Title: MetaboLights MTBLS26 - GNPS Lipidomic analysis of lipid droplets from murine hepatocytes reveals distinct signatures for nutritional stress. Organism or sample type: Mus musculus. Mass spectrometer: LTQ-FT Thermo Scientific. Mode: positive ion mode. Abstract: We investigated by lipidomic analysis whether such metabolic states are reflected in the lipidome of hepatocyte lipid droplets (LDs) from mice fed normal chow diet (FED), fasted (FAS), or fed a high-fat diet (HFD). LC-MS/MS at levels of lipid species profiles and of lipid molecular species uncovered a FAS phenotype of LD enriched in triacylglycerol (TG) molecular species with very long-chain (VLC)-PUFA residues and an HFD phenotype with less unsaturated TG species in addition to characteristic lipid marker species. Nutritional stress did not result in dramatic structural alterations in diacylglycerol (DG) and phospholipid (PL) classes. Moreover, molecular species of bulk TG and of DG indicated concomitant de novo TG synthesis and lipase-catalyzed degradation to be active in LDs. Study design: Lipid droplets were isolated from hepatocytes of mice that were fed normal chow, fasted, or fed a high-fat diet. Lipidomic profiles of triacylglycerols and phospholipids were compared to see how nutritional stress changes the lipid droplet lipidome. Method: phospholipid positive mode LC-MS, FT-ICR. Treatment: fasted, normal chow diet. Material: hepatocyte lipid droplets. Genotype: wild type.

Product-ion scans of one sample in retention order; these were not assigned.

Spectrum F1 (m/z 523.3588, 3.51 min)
183.990 412
184.995 112
504.348 37
505.336 999

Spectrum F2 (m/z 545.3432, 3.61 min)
183.986 341
184.975 77
485.188 38
486.233 244
527.281 999

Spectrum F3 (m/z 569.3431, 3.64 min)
183.995 602
184.980 132
550.372 43
551.310 999

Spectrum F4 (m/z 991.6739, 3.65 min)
478.301 330
496.285 999
510.290 81
599.220 155

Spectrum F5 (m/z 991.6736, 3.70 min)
478.310 359
495.752 28
496.264 999
510.337 83
599.214 150

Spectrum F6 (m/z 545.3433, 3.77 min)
183.987 763
184.976 202
485.260 48
486.195 223
526.391 29
527.300 999

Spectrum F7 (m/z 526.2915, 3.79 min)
124.926 312
147.085 62
167.898 68
171.090 90
180.962 999
184.089 53
186.091 35
189.137 54
241.282 59
269.300 61
385.255 364
437.320 42
448.220 34
465.223 843
466.431 57
467.339 54
470.267 44
505.116 74
507.376 717
508.336 405
509.127 34
516.840 113

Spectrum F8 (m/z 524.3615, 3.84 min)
183.997 214
185.063 95
186.086 56
463.313 207
481.171 137
504.392 40
506.322 999

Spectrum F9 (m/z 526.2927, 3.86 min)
125.045 234
133.166 27
143.101 22
145.019 31
171.196 56
175.178 23
180.945 857
184.097 38
185.057 86
187.144 40
203.211 60
269.210 158
315.109 26
385.364 440
465.301 586
467.181 143
470.085 26
483.499 59
505.458 27
507.279 339
508.166 999
509.223 358

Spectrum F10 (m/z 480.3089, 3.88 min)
124.997 49
162.906 23
180.946 53
339.213 580
419.111 64
420.284 392
421.205 999
461.477 22
462.165 771

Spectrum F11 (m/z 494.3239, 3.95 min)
183.992 222
339.220 446
476.230 999

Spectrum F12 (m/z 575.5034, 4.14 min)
135.113 166
147.035 116
149.001 181
159.158 97
161.184 134
163.074 228
175.134 161
189.114 145
237.120 236
239.036 193
245.168 355
249.244 86
263.137 674
265.150 252
301.290 117
311.277 89
313.201 658
319.203 999
321.303 95
339.366 231
501.393 265
557.321 121

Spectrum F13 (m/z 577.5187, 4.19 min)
135.023 133
137.102 52
149.157 148
151.074 82
163.137 91
165.072 64
177.167 44
191.077 36
221.103 38
239.171 290
247.187 279
264.089 43
265.185 999
313.225 286
319.287 45
320.288 60
321.142 120
503.418 128
519.267 343
532.040 103
559.399 52
560.225 194

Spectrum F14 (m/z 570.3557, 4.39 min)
183.976 284
339.208 59
371.207 46
511.252 60
552.315 999
553.229 338

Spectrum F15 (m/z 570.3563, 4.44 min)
183.992 318
339.364 30
371.102 50
509.380 26
511.189 82
552.319 999
553.251 363

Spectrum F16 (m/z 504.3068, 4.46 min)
163.974 26
415.324 33
443.192 991
445.214 228
461.218 999
486.199 208

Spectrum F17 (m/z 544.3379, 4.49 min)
183.990 167
485.191 999
526.330 403

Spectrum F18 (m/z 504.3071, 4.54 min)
443.200 999
445.209 183
461.222 897
486.168 200

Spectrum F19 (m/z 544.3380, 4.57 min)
183.977 139
485.217 999
526.292 355

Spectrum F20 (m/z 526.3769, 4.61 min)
167.899 44
183.960 218
184.999 96
185.975 65
465.198 861
506.406 36
508.329 999
509.222 29

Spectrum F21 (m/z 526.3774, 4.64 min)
183.967 207
184.989 87
185.985 63
465.218 445
506.309 32
508.315 999
509.325 31

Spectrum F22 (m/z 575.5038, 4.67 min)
135.074 137
147.064 111
148.989 201
161.058 123
163.131 204
175.157 179
177.131 94
189.148 91
219.261 108
237.245 186
239.032 136
245.132 337
247.229 91
263.121 624
265.276 262
301.246 116
313.193 647
319.211 999
339.314 131
483.441 81
501.490 277
557.505 146

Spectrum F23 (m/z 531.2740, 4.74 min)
132.986 491
150.981 77
157.034 60
171.093 37
187.099 32
199.112 69
205.131 41
220.155 75
235.095 999
237.160 87
242.995 261
245.122 43
247.045 38
260.999 138
277.068 38
278.987 121
307.006 586
397.107 302
411.102 739
470.403 45
488.264 70
513.335 54

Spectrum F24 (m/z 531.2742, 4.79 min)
132.951 458
151.042 46
157.116 60
159.074 39
171.079 32
199.117 72
205.190 45
220.082 62
235.096 999
237.124 131
242.982 270
261.076 106
277.114 37
279.055 110
307.004 605
341.320 37
395.320 67
397.133 312
411.090 791
470.322 66
488.259 60
513.343 66

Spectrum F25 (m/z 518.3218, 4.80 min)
443.241 438
457.299 51
459.238 999
461.287 201
475.326 57
500.124 35

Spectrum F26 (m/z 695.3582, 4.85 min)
184.047 218
283.315 579
395.317 723
396.303 186
397.351 939
398.394 218
416.474 92
421.240 995
422.453 97
423.242 336
439.260 108
547.474 138
553.565 103
575.405 999
576.420 161
627.295 310
636.363 109
637.323 180
659.520 225
676.665 99
677.439 915
678.409 220

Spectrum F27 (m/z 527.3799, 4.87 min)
184.059 166
184.972 76
186.084 117
466.214 116
507.319 83
508.368 27
509.313 999

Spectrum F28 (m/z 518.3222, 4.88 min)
443.275 253
457.254 76
459.215 999
461.302 148
475.240 84
500.327 49

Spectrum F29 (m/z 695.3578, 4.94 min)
184.013 343
283.297 435
309.189 113
325.040 196
367.137 135
368.277 101
395.258 516
397.247 736
398.356 200
421.383 999
422.277 259
423.304 327
449.296 251
510.408 129
575.404 933
576.656 469
603.480 209
627.325 626
635.455 95
636.527 121
677.271 889
678.326 247

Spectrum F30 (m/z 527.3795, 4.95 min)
184.049 139
185.084 74
186.016 120
187.142 26
466.208 153
471.105 22
507.488 98
509.326 999

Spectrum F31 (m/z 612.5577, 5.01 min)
184.014 102
268.957 131
313.288 681
339.308 405
341.249 672
354.948 588
356.037 553
357.076 945
425.298 140
427.415 587
437.402 144
451.428 124
465.388 357
471.382 348
527.218 211
554.324 103
557.084 106
567.496 143
569.297 287
577.237 238
594.362 999
595.385 564

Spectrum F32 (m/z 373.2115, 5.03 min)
133.081 44
187.035 90
237.135 50
245.274 49
254.197 51
259.226 71
263.151 120
269.315 96
277.258 59
283.250 465
299.219 44
303.268 50
311.288 140
312.126 49
313.373 235
315.107 71
317.292 83
337.306 137
345.183 46
354.387 109
355.227 982
357.121 999

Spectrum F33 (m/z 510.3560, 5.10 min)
169.942 130
183.961 148
341.251 121
355.356 37
491.752 27
492.271 999

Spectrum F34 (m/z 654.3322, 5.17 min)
184.032 83
283.347 41
325.321 53
349.163 114
350.178 121
351.170 130
355.194 139
356.282 42
381.292 39
425.235 30
465.424 36
479.349 35
480.374 25
493.449 39
546.297 34
567.315 114
595.182 45
611.381 33
618.285 27
635.386 75
636.383 206
637.321 999

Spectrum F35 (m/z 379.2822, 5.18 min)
123.083 24
133.153 25
194.932 26
209.141 21
229.096 29
287.221 44
319.175 999
320.128 394
323.105 135
338.172 28
343.304 21
351.180 27
360.288 34
361.196 254

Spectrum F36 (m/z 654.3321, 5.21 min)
184.051 80
283.301 51
325.297 54
341.271 47
349.248 88
350.139 81
351.278 138
352.268 27
355.228 117
356.224 22
381.293 44
465.342 26
469.398 38
479.445 68
480.384 21
526.636 27
567.218 137
595.256 48
634.917 21
635.475 66
636.343 139
637.229 999

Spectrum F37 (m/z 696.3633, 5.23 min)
184.028 143
309.334 614
325.352 162
326.136 149
396.318 119
397.353 625
416.214 110
422.373 222
423.274 555
511.416 181
549.375 225
576.626 324
577.577 336
609.382 320
627.212 716
628.348 999
636.194 215
637.329 104
646.332 129
677.949 387
678.613 426
679.355 337

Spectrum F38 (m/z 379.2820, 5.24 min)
123.072 30
135.004 22
163.063 20
189.136 22
193.068 26
239.168 32
245.195 22
263.282 24
269.126 28
275.324 23
287.239 48
298.980 21
319.188 999
320.127 511
323.225 77
333.045 40
337.822 23
343.393 59
360.274 38
361.119 362
362.221 34

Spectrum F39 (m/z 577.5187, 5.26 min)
135.101 108
137.129 50
149.113 124
151.119 86
163.052 62
165.004 55
179.101 35
221.177 55
239.036 267
247.275 310
263.285 32
264.261 43
265.186 999
266.305 32
313.200 348
314.304 48
319.320 65
320.195 83
321.197 206
503.444 143
559.290 107
560.349 48

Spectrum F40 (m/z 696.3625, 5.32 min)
309.198 408
325.132 128
326.330 138
396.338 113
397.381 455
421.296 142
422.303 176
423.286 623
425.318 236
511.313 135
549.571 139
576.526 185
577.553 436
593.034 106
609.356 241
627.096 123
628.382 999
636.531 81
637.393 167
646.392 156
678.327 403
679.200 916

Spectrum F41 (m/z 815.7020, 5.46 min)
184.107 999
185.228 35
323.216 26
359.317 33
381.414 42
392.398 25
461.457 93
477.143 35
531.409 28
544.779 28
555.051 27
555.631 56
576.729 38
630.528 56
695.591 29
703.236 23
747.581 27
757.330 197
761.687 33
779.504 25
797.456 357
798.415 46

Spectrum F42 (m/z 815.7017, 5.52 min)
184.019 999
185.041 23
461.275 192
465.152 69
517.226 25
590.772 23
630.407 49
662.504 33
687.231 24
689.135 22
747.592 21
756.672 26
757.470 89
761.628 64
780.680 23
797.516 487
798.365 40

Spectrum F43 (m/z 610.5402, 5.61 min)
184.002 43
221.073 65
267.041 51
281.043 113
283.244 22
311.312 69
313.286 313
337.287 116
339.375 64
341.248 82
354.183 55
354.991 999
425.290 321
449.325 25
463.391 22
469.266 40
491.299 35
552.390 37
565.336 21
575.471 175
592.321 202
593.283 204

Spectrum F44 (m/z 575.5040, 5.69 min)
135.103 89
147.088 94
149.014 184
161.112 100
163.035 147
175.045 113
177.093 67
187.089 66
189.189 92
221.192 67
237.252 180
239.071 165
245.178 196
263.161 448
265.168 170
301.120 109
311.269 96
313.171 478
319.209 999
339.325 166
501.520 194
516.375 87

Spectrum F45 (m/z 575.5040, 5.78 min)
135.114 148
137.120 68
144.981 67
147.119 94
149.116 145
161.110 96
163.036 172
175.013 123
177.121 71
189.042 102
219.159 87
237.202 155
239.107 195
245.172 208
263.145 494
265.212 179
301.322 93
313.191 666
319.200 999
339.219 210
501.556 224
516.267 68

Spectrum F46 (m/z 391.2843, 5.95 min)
112.996 184
135.107 49
148.925 999
166.845 198
278.929 466
355.359 27
373.295 91

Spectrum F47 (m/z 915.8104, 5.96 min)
311.226 112
312.276 379
327.317 169
618.545 55
644.591 234
656.364 64
694.545 58
736.636 62
740.457 209
771.955 126
772.545 55
792.406 162
809.545 65
828.501 471
851.507 125
857.321 677
866.961 138
871.545 56
879.676 117
897.587 999
898.649 256
901.909 69

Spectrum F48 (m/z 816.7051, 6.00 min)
183.996 999
185.001 154
461.320 52
495.318 33
506.409 63
519.484 92
571.351 76
573.260 94
601.497 37
675.400 106
704.226 43
715.328 34
727.504 39
729.591 33
737.146 39
748.280 65
758.360 380
771.987 104
773.502 54
780.771 43
798.463 653
799.631 310

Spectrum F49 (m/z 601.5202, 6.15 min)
149.111 145
163.163 125
175.138 194
177.131 106
189.105 164
217.178 94
245.240 277
263.228 423
265.284 594
301.312 123
313.292 89
319.194 999
321.188 140
327.333 116
328.362 128
337.313 268
339.254 563
440.406 116
509.463 139
527.573 317
545.594 322
583.378 272

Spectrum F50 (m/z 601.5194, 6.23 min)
147.054 116
149.025 252
161.064 143
163.136 247
173.128 111
175.148 172
189.129 114
245.248 270
247.232 198
263.285 597
265.267 844
319.225 999
321.348 136
327.261 170
328.177 112
337.156 281
339.296 599
440.388 129
509.513 245
527.535 360
545.454 457
583.551 346

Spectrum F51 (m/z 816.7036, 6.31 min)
184.112 999
185.184 145
379.036 40
518.867 40
519.403 39
575.531 95
599.212 58
601.233 36
631.413 94
650.577 38
713.416 36
718.407 36
757.398 103
758.731 49
772.563 73
774.187 84
780.422 162
784.540 55
798.394 519
798.941 115
799.608 295
800.325 39

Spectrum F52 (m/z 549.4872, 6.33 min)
135.061 366
139.129 47
149.088 211
151.165 92
153.049 40
163.135 51
211.057 116
219.160 375
221.123 89
237.261 999
239.163 319
247.305 81
265.191 345
285.224 61
293.319 214
311.308 66
313.213 714
336.255 43
461.050 39
475.516 170
489.349 48
531.346 311

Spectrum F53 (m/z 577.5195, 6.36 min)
135.013 132
137.118 49
149.028 134
151.107 94
163.040 69
165.109 76
177.198 36
191.201 27
205.166 33
221.114 49
239.069 340
247.149 273
264.138 33
265.188 999
313.170 319
314.330 36
319.328 55
320.257 75
321.264 181
503.370 150
559.461 58
560.326 38

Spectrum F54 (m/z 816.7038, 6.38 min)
184.064 999
185.180 72
297.323 33
371.044 38
455.500 79
463.233 33
575.612 77
657.323 33
660.219 50
700.197 60
708.999 44
718.284 67
739.411 42
748.187 46
748.899 70
756.893 40
757.484 106
772.388 119
780.417 110
782.133 41
798.430 976
799.497 323

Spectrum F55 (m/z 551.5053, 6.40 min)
135.014 29
151.118 96
165.069 86
221.154 143
237.277 39
239.034 999
257.257 28
269.085 67
313.260 68
314.201 29
351.284 35
407.228 42
462.900 33
466.004 28
477.515 50
490.466 30
491.356 26
505.370 27
516.002 22
533.305 263

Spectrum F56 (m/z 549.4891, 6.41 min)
135.101 388
137.105 185
149.188 168
151.075 51
163.129 129
211.039 89
219.200 321
221.147 52
237.223 999
239.141 371
257.222 59
265.260 428
285.355 94
293.257 168
313.233 831
321.365 76
461.053 60
475.354 105
481.122 103
489.180 69
530.822 48
531.379 480

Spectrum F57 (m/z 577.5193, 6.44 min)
135.006 113
137.024 55
149.030 116
151.040 95
163.173 76
165.158 47
177.189 50
221.195 60
239.081 259
247.147 301
263.159 46
264.160 54
265.175 999
297.302 33
313.322 326
314.282 50
319.244 54
320.281 85
321.294 151
503.493 123
559.369 51
560.256 56

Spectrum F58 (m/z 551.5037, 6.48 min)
136.986 116
151.042 141
238.004 38
239.030 999
295.206 107
297.283 48
313.358 24
315.256 26
351.027 55
407.220 79
477.424 26
483.269 33
533.309 209
534.574 50

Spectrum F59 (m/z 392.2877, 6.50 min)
112.996 141
113.959 48
148.901 999
149.930 450
166.996 226
167.935 136
279.030 229
280.031 314
374.270 76

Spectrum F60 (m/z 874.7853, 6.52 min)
574.466 48
575.437 819
576.473 79
577.421 465
599.381 32
600.528 107
601.446 999
602.502 25
603.504 112
815.498 20
839.701 119
856.542 222
857.575 741

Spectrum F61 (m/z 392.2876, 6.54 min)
113.015 231
113.993 84
148.921 999
149.944 539
166.911 196
167.973 134
278.877 209
280.014 437
374.373 46

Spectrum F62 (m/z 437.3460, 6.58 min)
121.097 30
135.063 38
149.081 34
201.180 39
219.128 43
237.221 51
265.265 53
313.357 29
321.174 22
355.287 22
365.328 25
367.187 24
369.004 25
377.348 74
380.414 32
381.257 260
391.120 160
391.966 999
393.222 34
419.305 80

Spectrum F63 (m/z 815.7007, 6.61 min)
184.042 999
312.238 21
458.546 32
461.262 115
478.321 26
479.223 43
601.686 20
746.725 41
757.501 85
771.593 66
794.507 21
797.449 654
798.413 25
